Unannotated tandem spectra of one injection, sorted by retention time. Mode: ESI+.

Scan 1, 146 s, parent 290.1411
290.1401 (100) 244.1377 (19) 154.1216 (14) 248.9708 (12) 171.0046 (8)
140.0738 (8) 134.9793 (8) 212.1096 (8) 203.0952 (7) 89.9775 (7)

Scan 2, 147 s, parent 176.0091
146.0079 (100) 116.0023 (38) 137.0034 (25) 147.0058 (16) 125.0095 (14)
138.9934 (8) 79.0227 (7) 156.9610 (6) 167.0390 (6) 146.9589 (5)

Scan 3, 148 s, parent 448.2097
448.2150 (100) 301.1552 (72) 161.0908 (28) 198.1317 (28) 319.1701 (26)
198.1492 (23) 216.1367 (22) 308.1177 (21) 258.1143 (20) 123.1201 (19)

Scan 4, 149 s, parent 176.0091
146.0068 (100) 116.0053 (35) 98.9749 (11) 147.0043 (10) 146.9680 (9)
106.9986 (9) 137.9927 (9) 146.0460 (9) 162.0037 (8) 134.0563 (8)

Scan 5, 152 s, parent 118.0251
116.0067 (100) 97.0149 (44) 98.9740 (31) 105.9952 (30) 98.9967 (26)
90.9013 (21)

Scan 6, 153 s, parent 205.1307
205.1294 (100) 161.0901 (31) 198.9941 (15) 178.1181 (15) 81.0499 (13)
180.9830 (13) 170.9994 (12) 147.0710 (11) 183.0309 (11) 127.0412 (10)

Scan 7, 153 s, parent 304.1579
304.1571 (100) 244.1343 (11) 267.1330 (11) 201.1685 (9) 138.0887 (8)
284.2505 (8) 107.0908 (7) 258.1328 (7) 212.1072 (7) 173.0114 (6)

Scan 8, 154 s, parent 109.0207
87.0037 (100) 96.0104 (60) 95.0091 (42) 86.0046 (35) 99.1233 (27)
88.0265 (26) 109.0196 (24) 98.0200 (11) 99.9277 (9)

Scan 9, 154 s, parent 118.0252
116.0062 (100) 107.9912 (39) 75.9293 (37)

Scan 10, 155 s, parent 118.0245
116.0053 (100) 98.9753 (32) 109.0071 (24)

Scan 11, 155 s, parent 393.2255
393.2256 (100) 375.2128 (23) 376.2322 (16) 391.2258 (15) 317.1568 (11)
197.0165 (10) 188.0872 (9) 156.0791 (8) 343.0758 (8) 355.7031 (8)

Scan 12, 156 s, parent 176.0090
146.0077 (100) 116.0050 (25) 138.0015 (14) 137.0644 (11) 98.9679 (10)
147.0023 (9) 155.0120 (9) 81.0741 (8) 150.0100 (8) 137.0015 (7)

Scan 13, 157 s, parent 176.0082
146.0072 (100) 116.0071 (50) 136.9041 (16) 134.0173 (15) 107.1102 (12)
134.9602 (12) 137.0080 (11) 147.0504 (11) 160.9875 (11) 117.0012 (10)

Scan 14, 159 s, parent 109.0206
96.0101 (100) 87.0049 (41) 95.0119 (38) 99.0157 (25) 109.0200 (20)
86.0028 (12) 96.9932 (6)

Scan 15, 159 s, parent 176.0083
146.0066 (100) 125.0122 (33) 147.0063 (29) 116.0080 (21) 137.0006 (17)
97.9917 (9) 173.0533 (9) 90.0912 (9) 170.7879 (8) 106.9997 (7)

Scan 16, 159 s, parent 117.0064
116.0074 (100) 117.0062 (56) 116.9910 (41) 116.1113 (31)

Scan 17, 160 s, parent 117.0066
117.0062 (100) 107.0007 (24) 98.0428 (16) 99.0540 (11) 99.0420 (10)

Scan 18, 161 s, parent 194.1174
194.1159 (100) 135.0471 (12) 154.0312 (8) 117.0664 (8) 168.0655 (8)
81.0700 (7) 152.9447 (6) 119.0883 (6) 101.0605 (5) 137.0327 (5)

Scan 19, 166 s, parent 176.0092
146.0066 (100) 116.0056 (33) 125.0086 (13) 117.0024 (12) 136.9964 (11)
161.0282 (9) 164.0808 (9) 151.9397 (9) 139.0377 (8) 97.0941 (8)

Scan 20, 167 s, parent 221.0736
221.0740 (100) 177.0496 (21) 136.0211 (9) 180.9823 (9) 134.9541 (8)
154.9754 (6) 211.0835 (5) 156.0683 (5) 171.0168 (5) 162.9993 (5)

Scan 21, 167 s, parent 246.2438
246.2402 (100) 186.9283 (29) 162.9704 (20) 229.1255 (18) 170.0815 (13)
227.1804 (13) 163.1062 (12) 131.0891 (12) 235.0720 (11) 187.0334 (11)

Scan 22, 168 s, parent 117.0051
117.0054 (100) 85.0071 (64) 107.0022 (61) 114.1125 (55) 109.0210 (46)
104.9400 (45) 76.9295 (43)

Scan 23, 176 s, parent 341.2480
341.2478 (100) 311.1411 (60) 79.0215 (45) 163.0755 (31) 147.1193 (20)
281.2219 (17) 312.1400 (16) 272.1501 (15) 173.1309 (14) 252.9417 (13)

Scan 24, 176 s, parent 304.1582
281.1445 (100) 224.1234 (30) 233.1313 (26) 79.0225 (21) 272.1396 (18)
274.1551 (18) 242.1425 (14) 137.0443 (13) 290.1478 (8) 293.1481 (8)

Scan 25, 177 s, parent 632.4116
632.4133 (100) 447.2410 (53) 429.2383 (32) 356.2680 (18) 465.2494 (17)
355.2579 (16) 120.0819 (15) 353.2437 (14) 628.5567 (13) 463.2150 (12)

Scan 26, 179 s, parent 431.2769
431.2752 (100) 429.2491 (16) 133.1010 (9) 237.1112 (9) 412.2654 (8)
198.9990 (7) 225.1339 (7) 293.1644 (7) 161.0381 (6) 357.2703 (6)

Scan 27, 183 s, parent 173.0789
173.0789 (100) 150.0119 (27) 130.0660 (12) 152.9607 (12) 170.0618 (11)
102.9708 (11) 154.0445 (9) 104.0134 (8) 152.0039 (7) 109.0998 (5)

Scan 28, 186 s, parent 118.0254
116.0079 (100) 99.0432 (60)

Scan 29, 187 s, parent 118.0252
116.0047 (100) 98.9874 (43) 85.0067 (38) 112.9568 (34) 114.9679 (20)

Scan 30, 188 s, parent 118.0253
116.0049 (100) 95.0322 (30) 114.0228 (30) 95.0085 (25) 97.0024 (24)
112.9529 (23) 118.0240 (21) 116.0791 (10)

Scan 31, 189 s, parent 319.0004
240.9879 (100) 180.9818 (77) 162.9742 (71) 198.9925 (59) 229.0730 (24)
259.0052 (19) 139.0104 (19) 121.0507 (16) 242.9730 (16) 279.1600 (15)

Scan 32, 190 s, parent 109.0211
95.0095 (100) 87.0039 (88) 76.9999 (66) 106.0003 (59) 107.0066 (55)
99.0147 (38) 98.0144 (34)

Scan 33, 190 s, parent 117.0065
117.0066 (100) 104.9992 (40) 104.8991 (31) 74.9298 (27) 97.9930 (27)

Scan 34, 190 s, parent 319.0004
180.9830 (100) 162.9753 (71) 240.9854 (56) 198.9953 (45) 86.9598 (19)
258.9999 (18) 204.0655 (17) 297.1736 (17) 141.0380 (16) 317.2005 (16)

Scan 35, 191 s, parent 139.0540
79.0214 (100) 116.0054 (60) 125.0108 (29) 95.0107 (14) 136.0036 (9)
129.0112 (7) 111.9681 (6) 109.9439 (6) 120.9929 (5)

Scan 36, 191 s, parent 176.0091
146.0079 (100) 125.0105 (42) 116.0049 (28) 147.0109 (15) 145.8787 (8)
97.9984 (7) 132.0170 (7) 132.9657 (7) 156.0091 (7) 174.0298 (7)

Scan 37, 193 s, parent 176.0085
146.0082 (100) 147.0028 (30) 125.0116 (21) 146.0729 (12) 116.0029 (11)
155.0070 (11) 107.0009 (10) 126.9716 (10) 108.0396 (9) 113.9673 (9)

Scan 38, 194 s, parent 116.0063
116.0063 (100) 84.0212 (12) 106.9986 (11)

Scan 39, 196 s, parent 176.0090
146.0071 (100) 116.0061 (69) 137.0031 (27) 125.0110 (23) 153.9888 (13)
116.9915 (11) 137.1443 (10) 176.0054 (10) 100.9871 (10) 153.0363 (10)

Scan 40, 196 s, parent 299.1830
299.1833 (100) 162.9768 (10) 182.9558 (6) 121.9921 (5) 191.0984 (5)
210.0871 (5) 274.1431 (5) 171.0040 (5) 277.1182 (4) 241.0180 (4)

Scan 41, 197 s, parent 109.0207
96.0076 (100) 87.0033 (82) 104.0143 (48) 86.0079 (40) 87.0326 (34)
109.0196 (21)

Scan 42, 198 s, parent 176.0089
146.0076 (100) 116.0051 (27) 147.0057 (14) 125.0142 (9) 136.9962 (7)
142.9744 (7) 134.9814 (5) 156.9906 (5) 157.1225 (5) 118.0882 (4)

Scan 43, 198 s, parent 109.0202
96.0102 (100) 87.0040 (66) 104.0139 (46) 95.0114 (45) 99.9495 (27)
90.9460 (21)

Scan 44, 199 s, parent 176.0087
146.0077 (100) 116.0067 (29) 147.0022 (9) 117.0045 (8) 106.9972 (7)
134.9424 (7) 113.1300 (7) 125.0079 (6) 155.0140 (5) 137.0580 (4)

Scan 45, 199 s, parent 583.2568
583.2559 (100) 129.1007 (15) 521.2426 (12) 549.0270 (11) 428.7541 (11)
334.9676 (10) 344.1297 (10) 114.0523 (9) 197.1084 (9) 129.0566 (8)

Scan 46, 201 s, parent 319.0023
162.9741 (100) 180.9841 (96) 240.9849 (65) 198.9922 (52) 84.9586 (25)
258.9983 (25) 138.0634 (18) 258.9668 (16) 198.8574 (15) 249.1078 (15)

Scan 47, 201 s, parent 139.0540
116.0065 (100) 79.0216 (97) 125.0099 (32) 97.9976 (18) 97.9788 (12)
118.0039 (10) 106.9991 (10) 116.1128 (10) 120.0450 (9) 134.0144 (9)

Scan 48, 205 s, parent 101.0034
101.0035 (100) 88.0242 (60) 79.0198 (35) 97.0278 (32) 86.0121 (9)
96.9934 (6) 98.0127 (4) 97.1251 (4)

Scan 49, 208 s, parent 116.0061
116.0057 (100) 101.0301 (14) 87.9087 (11) 75.0269 (11)

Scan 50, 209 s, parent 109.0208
96.0105 (100) 95.0097 (79) 87.0057 (60) 86.0068 (53) 109.0171 (47)
107.0188 (38) 95.0335 (37) 96.0611 (33) 105.0177 (33) 106.0012 (28)

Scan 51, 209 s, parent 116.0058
116.0062 (100) 97.9963 (12) 114.0048 (11) 86.0038 (10) 114.0213 (8)
74.9349 (6)

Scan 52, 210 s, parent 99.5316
77.0014 (100) 96.0100 (85) 95.0082 (71) 87.0060 (59) 88.0131 (45)

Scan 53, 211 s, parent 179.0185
101.0034 (100) 134.9557 (20) 138.8769 (12) 128.0241 (10) 119.0520 (9)
148.0090 (8) 100.9479 (7) 175.0225 (7) 164.0663 (6) 100.0765 (6)

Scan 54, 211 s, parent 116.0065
116.0062 (100) 106.9995 (10) 95.0099 (8) 93.0410 (6)

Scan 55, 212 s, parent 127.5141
116.0069 (100) 125.0119 (62) 123.9902 (24) 116.9775 (17) 89.9399 (13)
105.0053 (12) 124.9902 (11) 86.0963 (10) 110.0596 (10) 126.0105 (6)

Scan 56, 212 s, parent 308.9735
248.9705 (100) 230.9594 (63) 172.9922 (43) 292.0964 (39) 152.9451 (39)
188.9682 (29) 154.9858 (26) 274.0901 (24) 285.0297 (23) 145.9886 (21)

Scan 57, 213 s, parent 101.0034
88.0232 (100) 101.0038 (93) 79.0189 (26) 97.0297 (13) 95.0091 (12)
86.0039 (8) 78.9726 (7)

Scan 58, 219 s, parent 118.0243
109.0159 (100) 116.0021 (97) 89.0105 (81) 107.0251 (70) 98.9645 (68)

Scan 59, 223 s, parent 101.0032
88.0238 (100) 101.0023 (85) 79.0176 (54) 97.0306 (53) 95.0139 (22)

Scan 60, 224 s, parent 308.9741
248.9686 (100) 170.9553 (72) 152.9443 (69) 188.9659 (69) 154.9856 (47)
230.9553 (46) 266.9892 (37) 136.9760 (36) 232.9962 (35) 250.9668 (24)

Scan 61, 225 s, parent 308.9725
248.9708 (100) 152.9450 (37) 274.0908 (30) 170.9546 (28) 285.0693 (26)
188.9648 (20) 154.9834 (18) 307.2217 (16) 136.9771 (15) 119.0871 (13)

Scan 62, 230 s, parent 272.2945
272.2952 (100) 190.9615 (7) 193.0514 (4) 266.9944 (4) 230.0815 (4)
174.9490 (4) 139.0631 (4) 171.0540 (3) 230.9513 (3) 255.1440 (3)

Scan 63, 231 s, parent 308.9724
248.9706 (100) 266.9778 (55) 285.0743 (42) 136.9767 (41) 121.0246 (38)
230.9582 (37) 188.9668 (35) 154.9842 (34) 172.9503 (32) 172.9944 (30)

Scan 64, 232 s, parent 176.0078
146.0065 (100) 147.0065 (16) 116.0081 (11) 125.0059 (10) 144.9408 (6)
150.9735 (6) 152.0643 (6) 137.0038 (6) 97.9939 (4) 149.1863 (3)

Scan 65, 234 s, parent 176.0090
146.0072 (100) 125.0094 (17) 107.0026 (14) 116.9850 (14) 136.9558 (11)
131.0870 (10) 137.0023 (10) 142.0258 (10) 149.0219 (9) 170.9999 (7)

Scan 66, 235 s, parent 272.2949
272.2935 (100) 248.9733 (21) 169.0631 (15) 242.0819 (15) 163.1042 (13)
232.9903 (13) 207.0569 (13) 210.9576 (12) 195.0434 (12) 115.0729 (11)

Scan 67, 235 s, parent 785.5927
357.2766 (100) 184.0728 (90) 375.2852 (42) 782.5718 (40) 358.2811 (30)
785.5920 (20) 783.5566 (16) 136.0749 (11) 619.6891 (9) 275.2059 (8)

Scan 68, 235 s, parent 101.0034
88.0247 (100) 101.0032 (90) 79.0196 (34) 97.0325 (12) 95.0082 (11)
86.0062 (10) 90.9162 (9) 98.0320 (8) 75.0075 (8) 96.9892 (7)

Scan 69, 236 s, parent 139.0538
79.0221 (100) 125.0107 (74) 116.0047 (71) 134.0155 (22) 127.0074 (15)
117.0057 (10) 102.9523 (9) 97.9968 (9) 106.9997 (9) 115.8411 (8)

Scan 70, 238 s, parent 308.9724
248.9735 (100) 285.0737 (59) 152.9438 (47) 292.1019 (35) 250.9626 (32)
136.9735 (27) 188.9668 (27) 170.9561 (25) 121.0309 (23) 154.9891 (23)

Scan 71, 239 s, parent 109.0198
87.0041 (100) 99.0154 (94) 107.0210 (83) 78.0002 (59) 86.0089 (59)
95.0115 (34) 96.0107 (32) 98.0189 (31) 105.0135 (31) 81.9611 (30)

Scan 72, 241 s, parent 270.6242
190.9652 (100) 170.1537 (51) 154.9436 (41) 209.7728 (38) 172.9622 (36)
217.1508 (34) 201.0565 (32) 191.0059 (30) 200.9974 (28) 254.2913 (27)

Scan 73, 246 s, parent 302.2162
302.2141 (100) 198.2170 (30) 180.9826 (20) 283.2834 (15) 285.1852 (14)
284.2916 (11) 285.1286 (10) 97.0876 (10) 106.0875 (9) 207.1272 (9)

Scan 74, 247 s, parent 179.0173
101.0043 (100) 148.0498 (13) 156.9955 (12) 134.9538 (9) 151.9524 (8)
119.0202 (6)

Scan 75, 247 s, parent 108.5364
95.0114 (100) 96.0076 (54) 101.1138 (49) 98.9870 (34) 87.0041 (32)
98.0082 (31)

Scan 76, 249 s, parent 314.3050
314.3036 (100) 296.2907 (93) 266.9840 (26) 242.1221 (25) 297.2998 (21)
172.9978 (17) 154.9866 (16) 169.9622 (15) 149.9889 (14) 227.1564 (13)

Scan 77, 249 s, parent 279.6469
86.0977 (100) 184.0718 (100) 167.0450 (98) 112.9912 (91) 95.0837 (83)
250.9839 (72) 259.1244 (68) 104.1108 (64) 228.9720 (64) 260.8896 (64)

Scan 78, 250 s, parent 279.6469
172.9565 (100) 104.0998 (92) 149.0216 (66) 131.0005 (52) 246.9882 (51)
125.0027 (49) 155.1534 (41) 266.1876 (39) 189.1613 (37) 243.1783 (37)

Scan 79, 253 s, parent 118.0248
108.0145 (100) 114.9998 (93) 116.0061 (63) 109.0175 (54) 106.9982 (50)
90.0926 (46) 77.0318 (39) 86.9608 (31)

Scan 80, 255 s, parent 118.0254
116.0066 (100) 95.0096 (54) 106.9972 (47) 85.9991 (44)

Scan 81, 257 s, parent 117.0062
106.9994 (100) 117.0059 (75) 93.0348 (55)

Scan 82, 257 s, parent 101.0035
88.0252 (100) 101.0039 (57) 97.0281 (35) 82.0671 (13) 98.0317 (11)
79.0181 (10) 96.0112 (10) 89.0267 (6)

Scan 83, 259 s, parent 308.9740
285.0737 (100) 170.9550 (67) 248.9704 (56) 274.0957 (50) 303.0860 (48)
292.1035 (36) 136.9743 (28) 152.9448 (27) 266.9845 (21) 184.0779 (19)

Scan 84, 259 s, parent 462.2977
462.2964 (100) 290.2806 (20) 155.0140 (12) 388.2704 (10) 308.2929 (10)
291.2818 (8) 422.7855 (8) 411.2721 (8) 406.0353 (8) 247.2514 (7)

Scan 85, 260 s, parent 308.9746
285.0692 (100) 248.9686 (49) 154.9842 (47) 230.9589 (39) 274.0882 (39)
188.9648 (37) 249.9701 (24) 167.0302 (23) 303.0799 (22) 130.0514 (22)

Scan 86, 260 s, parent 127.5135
116.0054 (100) 117.0046 (57) 123.9916 (24) 125.0106 (22) 108.0063 (16)
124.9909 (6) 107.0009 (5)

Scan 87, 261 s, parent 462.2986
462.2971 (100) 308.2945 (19) 292.2991 (8) 270.1750 (8) 271.1608 (7)
441.3035 (7) 445.2657 (7) 231.0558 (7) 195.9593 (6) 309.3351 (6)

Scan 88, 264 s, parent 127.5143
125.0105 (100) 117.0068 (33) 116.0057 (30) 113.9680 (15) 114.9951 (5)
115.9296 (5)

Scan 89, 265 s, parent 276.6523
237.1385 (100) 109.1043 (86) 216.9816 (82) 185.0728 (80) 267.8712 (76)
240.0965 (71) 167.0456 (67) 112.9933 (63) 216.0054 (63) 85.1036 (59)

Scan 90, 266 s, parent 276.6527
198.9656 (100) 104.1071 (92) 180.9558 (92) 184.0730 (85) 239.2360 (75)
275.1266 (70) 255.9987 (68) 124.9906 (66) 158.0359 (64) 139.0110 (62)

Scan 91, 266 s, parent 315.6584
256.0048 (100) 85.1005 (92) 315.6588 (85) 306.1346 (79) 271.2324 (65)
270.9630 (63) 214.9435 (58) 237.9881 (58) 270.2406 (55) 184.0735 (51)

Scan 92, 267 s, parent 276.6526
268.1517 (100) 208.9718 (73) 121.1067 (61) 252.9176 (57) 254.9952 (57)
267.8612 (57) 117.0721 (55) 136.9307 (55) 165.2096 (54) 210.0927 (54)

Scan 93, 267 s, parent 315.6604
286.1563 (100) 252.9755 (90) 212.2321 (82) 299.2054 (75) 256.0029 (73)
118.9214 (68) 111.1161 (62) 276.1370 (60) 290.3156 (58) 305.1667 (58)

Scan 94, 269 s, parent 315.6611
109.1003 (100) 180.9792 (67) 184.0664 (64) 279.2430 (58) 239.0777 (49)
276.8860 (44) 239.2335 (42) 313.6714 (41) 258.9828 (37) 294.1626 (37)

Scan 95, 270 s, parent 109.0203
87.0046 (100) 96.0111 (80) 99.0135 (34) 86.0066 (30) 105.9961 (27)
104.0146 (22) 95.0112 (17) 88.0212 (16) 105.0155 (8) 87.1245 (7)

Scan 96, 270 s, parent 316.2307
316.2316 (100) 299.2022 (23) 198.9913 (19) 294.1364 (18) 81.0731 (18)
240.9815 (18) 270.2266 (17) 256.0052 (16) 180.9848 (13) 157.1028 (12)

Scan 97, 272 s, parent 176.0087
146.0073 (100) 125.0099 (25) 137.0041 (22) 116.0051 (16) 146.1491 (12)
157.1249 (12) 147.0004 (11) 79.0155 (11) 176.0119 (10) 135.0798 (8)

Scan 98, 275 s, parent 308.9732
277.1576 (100) 248.9682 (61) 170.9533 (44) 307.2163 (38) 292.1067 (30)
184.0699 (28) 178.0484 (25) 188.9662 (25) 286.1615 (21) 307.1555 (21)

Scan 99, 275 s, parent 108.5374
87.0045 (100) 104.0149 (82) 98.0189 (62) 86.0014 (54) 95.0072 (49)
94.0125 (46) 106.0219 (42) 88.0083 (38) 88.9493 (36) 88.0214 (31)

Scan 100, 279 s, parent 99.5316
87.0061 (100) 90.8947 (15) 86.0019 (14) 97.0076 (14) 95.0114 (11)
96.0122 (10)

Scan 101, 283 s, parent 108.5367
86.0067 (100) 96.0127 (99) 95.0085 (78) 77.9988 (67) 87.0039 (63)
88.0258 (44) 79.0225 (42) 104.0044 (42) 98.0139 (41) 106.0244 (36)

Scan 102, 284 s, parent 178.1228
178.1212 (100) 101.0034 (85) 119.0513 (29) 134.9566 (15) 102.0086 (12)
119.0147 (10) 117.0031 (8) 98.9753 (8) 125.9638 (8) 158.9516 (7)

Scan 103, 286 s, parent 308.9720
248.9690 (100) 274.0983 (43) 250.9659 (26) 230.9584 (26) 136.9759 (25)
170.9542 (20) 191.1031 (20) 168.8909 (16) 154.9436 (15) 232.9556 (15)

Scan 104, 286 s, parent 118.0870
118.0864 (100) 116.0059 (21) 79.0274 (8) 86.0032 (7) 108.9199 (7)

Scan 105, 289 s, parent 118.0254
116.0072 (100) 107.0135 (52) 97.9887 (31) 98.9731 (27)

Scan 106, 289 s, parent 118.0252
116.0066 (100) 95.0094 (34) 112.9464 (21)

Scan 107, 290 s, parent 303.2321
303.2301 (100) 131.0856 (20) 285.2202 (14) 301.1475 (14) 119.0837 (14)
145.1018 (14) 129.0786 (13) 226.0192 (13) 123.1156 (10) 284.2455 (9)

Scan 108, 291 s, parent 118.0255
116.0038 (100) 96.0058 (76) 105.0180 (41)

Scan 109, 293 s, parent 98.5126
87.0055 (100) 96.0108 (86) 90.9485 (27) 95.0109 (16)

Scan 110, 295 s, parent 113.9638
101.0299 (100) 113.9609 (100) 90.0246 (72) 90.9464 (69)

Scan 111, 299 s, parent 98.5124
96.0104 (100) 87.0039 (90) 97.0109 (35) 88.0231 (32) 86.0039 (21)
89.9393 (6)

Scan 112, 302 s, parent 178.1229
178.1250 (100) 101.0041 (53) 119.0477 (12) 119.0193 (9) 118.0820 (8)
147.0023 (7) 116.9946 (7) 134.9389 (7) 121.0638 (5)

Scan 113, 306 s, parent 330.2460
330.2461 (100) 226.2572 (17) 313.2191 (14) 297.1662 (9) 281.9422 (9)
226.2209 (8) 312.3307 (8) 196.0260 (8) 181.0656 (7) 313.3315 (7)

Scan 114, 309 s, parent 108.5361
87.0044 (100) 86.0077 (34) 96.0088 (28) 104.0160 (20) 86.9667 (9)

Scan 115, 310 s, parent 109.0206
87.0063 (100) 96.0112 (68) 86.0070 (62) 97.0038 (26) 95.0243 (23)
109.0205 (23) 105.0161 (21) 99.0121 (18) 105.9968 (18)

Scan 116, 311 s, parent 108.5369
87.0040 (100) 96.0082 (92) 99.0130 (41) 89.9990 (38) 79.0211 (36)
98.0146 (36) 86.0059 (34) 77.0014 (32) 104.9979 (32) 90.9492 (25)

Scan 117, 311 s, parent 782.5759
184.0737 (100) 782.5692 (34) 125.0007 (5) 185.0833 (4) 343.3103 (3)
644.3323 (3) 254.0931 (2) 455.2741 (2) 426.9854 (2) 742.6763 (2)

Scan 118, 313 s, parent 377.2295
377.2297 (100) 301.1379 (13) 299.1898 (6) 218.1937 (5) 138.0214 (5)
375.2556 (4) 134.0983 (4) 154.0298 (4) 224.9987 (4) 273.0157 (4)

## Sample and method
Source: Mus musculus
Mass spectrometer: maXis
Run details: health: autism spectrum disorder model
Dataset: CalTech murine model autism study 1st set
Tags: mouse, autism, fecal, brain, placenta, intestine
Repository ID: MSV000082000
